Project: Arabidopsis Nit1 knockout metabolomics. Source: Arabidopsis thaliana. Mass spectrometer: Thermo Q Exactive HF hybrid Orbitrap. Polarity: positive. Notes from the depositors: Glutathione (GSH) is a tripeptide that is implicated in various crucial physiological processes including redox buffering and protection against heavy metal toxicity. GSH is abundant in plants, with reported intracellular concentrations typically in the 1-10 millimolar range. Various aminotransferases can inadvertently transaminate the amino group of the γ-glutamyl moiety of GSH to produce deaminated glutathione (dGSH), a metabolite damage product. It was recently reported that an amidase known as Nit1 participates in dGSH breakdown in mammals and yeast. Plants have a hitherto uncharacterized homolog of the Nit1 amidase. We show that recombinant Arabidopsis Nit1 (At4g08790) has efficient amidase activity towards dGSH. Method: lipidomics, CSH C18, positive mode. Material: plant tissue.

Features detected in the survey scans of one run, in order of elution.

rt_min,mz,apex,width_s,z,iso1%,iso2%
3.44,209.0811,1.3e6,3,-,-,-
3.44,627.4782,1.3e6,2,1,47,-
3.44,121.0286,1.2e6,3,-,-,-
3.44,175.1484,1.2e6,2,-,-,-
3.44,261.1489,1.1e6,2,-,-,-
3.44,1120.8602,9.8e5,2,-,-,-
3.44,464.3742,8.9e5,3,-,-,-
3.44,145.1015,8.5e5,2,-,-,-
3.44,191.0705,8.3e5,3,-,-,-
3.44,333.2582,7.6e5,2,-,-,-
3.44,435.3225,7.3e5,3,1,46,-
3.44,128.0622,6.3e5,2,-,-,-
3.44,275.7124,5.8e5,2,-,-,-
3.44,823.5209,5.0e5,2,-,-,-
3.45,591.4177,3.6e6,3,1,44,-
3.45,492.4048,2.2e6,3,1,50,-
3.45,875.6322,1.7e6,2,2,129,-
3.45,803.5451,9.1e5,2,-,-,-
3.45,593.4430,7.6e5,3,-,-,-
3.46,812.5446,2.6e6,3,1,50,-
3.46,770.5342,2.4e6,3,1,51,-
3.46,424.7943,1.3e6,6,2,57,-
3.46,341.2846,1.0e6,2,-,-,-
3.46,834.5263,1.0e6,2,1,39,-
3.47,811.4979,3.4e6,2,1,44,-
3.47,794.5343,1.4e6,4,1,45,-
3.47,787.4982,9.3e5,3,1,51,-
3.47,953.5816,6.5e5,4,1,70,-
3.47,724.4925,6.4e5,2,-,-,-
3.47,831.5261,5.3e5,2,-,-,-
3.47,458.4210,3.1e6,2,-,-,-
3.47,259.1908,1.8e6,2,-,-,-
3.47,241.1799,6.4e5,2,-,-,-
3.48,472.4367,5.9e5,2,-,-,-
3.49,848.5814,3.0e6,3,1,54,-
3.49,798.5641,2.6e6,4,1,56,-
3.49,782.5418,2.4e6,2,1,40,20
3.49,850.5958,1.9e6,3,-,-,-
3.49,822.5658,1.4e6,3,1,63,-
3.49,550.4169,1.3e6,2,-,-,-
3.49,824.5424,8.2e5,2,1,54,-
3.49,826.5666,7.5e5,2,1,49,-
3.49,775.5346,6.3e5,2,1,30,-
3.49,214.1273,5.6e5,2,-,-,-
3.49,635.4898,5.4e5,3,2,76,-
3.49,900.5635,5.0e5,2,-,-,-
3.49,855.5038,3.6e6,2,-,-,-
3.49,861.4807,3.0e6,3,1,48,20
3.49,613.4834,1.0e6,2,-,-,-
3.49,754.5027,7.3e5,2,-,-,-
3.49,614.4915,6.5e5,2,1,49,-
3.49,836.5863,6.3e5,4,1,49,-
3.49,884.5558,5.7e5,2,1,48,-
3.49,486.4316,5.7e5,2,1,33,-
3.49,762.5186,5.5e5,2,-,-,-
3.49,815.5656,5.2e5,2,1,65,-
3.50,796.5498,3.5e6,2,1,42,-
3.50,584.4221,1.4e6,3,-,-,-
3.50,877.4867,1.3e6,2,1,42,-
3.50,712.4923,1.0e6,2,1,35,-
3.50,443.3891,8.8e5,2,-,-,-
3.50,393.2910,7.6e5,19,-,-,-
3.50,421.7815,7.6e5,3,2,61,-
3.50,583.4154,6.9e5,3,-,-,-
3.50,527.4038,5.9e5,2,2,58,-
3.50,381.3522,5.4e5,2,-,-,-
3.50,746.5351,5.1e5,2,-,-,-
3.51,774.5654,4.5e6,2,1,47,12
3.51,298.3109,1.5e6,2,1,24,-
3.51,816.5381,1.3e6,2,1,47,-
3.51,413.7839,6.9e5,3,2,54,-
3.51,883.4625,6.0e5,3,-,-,-
3.51,824.5824,5.0e5,3,1,46,-
3.51,557.4209,3.3e6,2,1,40,9
3.51,782.4996,3.0e6,2,1,51,-
3.51,764.5328,2.9e6,2,1,46,13
3.51,806.5371,1.7e6,9,1,50,-
3.51,593.4577,1.4e6,2,1,48,-
3.51,337.2741,1.3e6,2,1,25,-
3.51,335.2585,1.1e6,2,-,-,-
3.51,304.2639,1.0e6,2,1,30,-
3.51,477.4098,1.0e6,2,1,43,-
3.51,306.2795,8.4e5,2,1,10,-
3.51,765.4723,7.8e5,2,1,37,-
3.51,787.4537,7.4e5,2,1,63,-
3.51,307.2273,6.8e5,2,-,-,-
3.51,783.5684,6.8e5,2,-,-,-
3.51,505.3901,6.1e5,3,-,-,-
3.52,760.4899,4.6e6,2,1,51,13
3.52,832.5711,2.8e6,2,1,56,-
3.52,755.5362,9.7e5,2,-,-,-
3.52,720.4986,7.7e5,2,1,49,-
3.52,757.4296,5.5e5,2,1,57,-
3.53,415.3576,4.8e6,2,1,32,5
3.53,312.3265,9.8e5,2,-,-,-
3.53,403.7707,6.3e5,5,-,-,-
3.54,813.5134,2.9e6,2,1,48,-
3.54,301.1413,2.6e6,3,1,21,-
3.54,368.4257,8.3e5,2,1,19,-
3.54,789.5132,7.3e5,2,-,-,-
